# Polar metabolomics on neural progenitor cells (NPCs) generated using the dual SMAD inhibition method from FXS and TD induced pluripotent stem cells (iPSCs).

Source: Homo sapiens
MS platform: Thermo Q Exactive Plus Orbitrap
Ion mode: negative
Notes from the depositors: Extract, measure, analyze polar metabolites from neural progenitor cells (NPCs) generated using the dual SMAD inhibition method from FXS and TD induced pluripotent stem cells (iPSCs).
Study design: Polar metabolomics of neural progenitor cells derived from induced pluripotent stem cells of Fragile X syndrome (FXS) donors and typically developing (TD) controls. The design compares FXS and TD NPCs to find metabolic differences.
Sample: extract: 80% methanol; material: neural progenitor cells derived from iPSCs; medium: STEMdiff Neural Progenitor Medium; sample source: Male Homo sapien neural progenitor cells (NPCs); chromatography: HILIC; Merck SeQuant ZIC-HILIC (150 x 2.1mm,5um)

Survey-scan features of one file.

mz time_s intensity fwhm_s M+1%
511.928 590 1.7e5 9 -
535.038 592 4.7e5 9 14
433.923 592 2.6e5 10 -
349.022 592 1.9e5 24 -
274.141 592 1.4e5 13 -
491.011 592 2.6e5 8 -
315.972 592 2.1e5 11 -
421.066 592 1.6e5 14 -
353.957 592 1.4e5 11 -
346.948 593 2.4e5 19 -
175.098 593 1.7e5 9 -
393.033 593 6.0e5 8 6
96.055 594 1.1e6 110 -
134.071 594 1.1e6 109 -
225.089 594 1.1e6 10 -
228.089 594 1.1e6 13 -
174.066 594 1.1e6 16 -
161.082 594 1.0e6 48 -
174.078 594 9.9e5 48 -
165.077 594 9.7e5 109 -
119.060 594 9.6e5 16 -
204.088 594 9.5e5 16 -
200.094 594 9.2e5 102 -
177.041 594 8.1e5 16 -
151.061 594 7.6e5 48 -
158.071 594 7.6e5 48 -
241.084 594 7.3e5 10 -
237.089 594 7.2e5 8 -
230.104 594 7.1e5 10 -
243.100 594 6.9e5 13 -
229.084 594 6.8e5 13 -
226.073 594 6.6e5 3 -
255.100 594 6.5e5 3 -
232.084 594 6.3e5 8 -
182.046 594 6.2e5 14 -
422.026 594 6.1e5 10 -
242.105 594 5.7e5 4 -
703.010 594 5.5e5 10 -
239.105 594 5.4e5 3 -
240.089 594 4.9e5 4 -
94.040 594 4.8e5 40 -
230.068 594 4.8e5 10 -
168.041 594 4.7e5 38 -
267.100 594 4.6e5 3 -
223.073 594 4.5e5 3 -
246.100 594 4.5e5 9 -
155.045 594 4.4e5 16 -
220.084 594 4.4e5 3 -
269.116 594 4.3e5 3 -
227.105 594 4.2e5 13 -
84.027 594 4.2e5 16 -
178.073 594 4.1e5 16 -
257.116 594 3.9e5 6 -
127.014 594 3.8e5 16 -
178.001 594 3.7e5 10 -
244.084 594 3.6e5 13 -
139.014 594 3.6e5 16 -
253.084 594 3.5e5 13 -
224.094 594 3.4e5 13 -
252.100 594 3.4e5 10 -
141.066 594 3.3e5 37 -
271.095 594 3.3e5 10 -
129.029 594 3.1e5 26 -
76.987 594 3.1e5 13 -
264.100 594 3.1e5 5 -
214.109 594 3.0e5 24 -
187.098 594 3.0e5 20 -
190.081 594 3.0e5 6 -
281.115 594 3.0e5 4 -
256.084 594 3.0e5 3 -
174.030 594 2.9e5 24 -
282.111 594 2.9e5 4 -
222.078 594 2.9e5 4 -
188.046 594 2.9e5 13 -
259.095 594 2.8e5 9 -
239.069 594 2.8e5 9 -
240.100 594 2.7e5 3 -
257.079 594 2.7e5 4 -
203.067 594 2.7e5 16 -
188.082 594 2.6e5 11 -
96.044 594 2.6e5 109 -
270.111 594 2.6e5 7 -
250.085 594 2.6e5 3 -
258.100 594 2.6e5 10 -
112.003 594 2.6e5 6 -
234.099 594 2.5e5 14 -
231.088 594 2.5e5 13 -
209.067 594 2.5e5 9 -
285.111 594 2.4e5 10 -
242.068 594 2.4e5 11 -
226.109 594 2.4e5 13 -
229.073 594 2.2e5 4 -
85.003 594 2.2e5 17 -
284.127 594 2.2e5 4 -
278.116 594 2.2e5 4 -
243.089 594 2.2e5 4 -
260.115 594 2.1e5 7 -
266.116 594 2.1e5 14 -
294.111 594 2.0e5 14 -
256.095 594 2.0e5 4 -
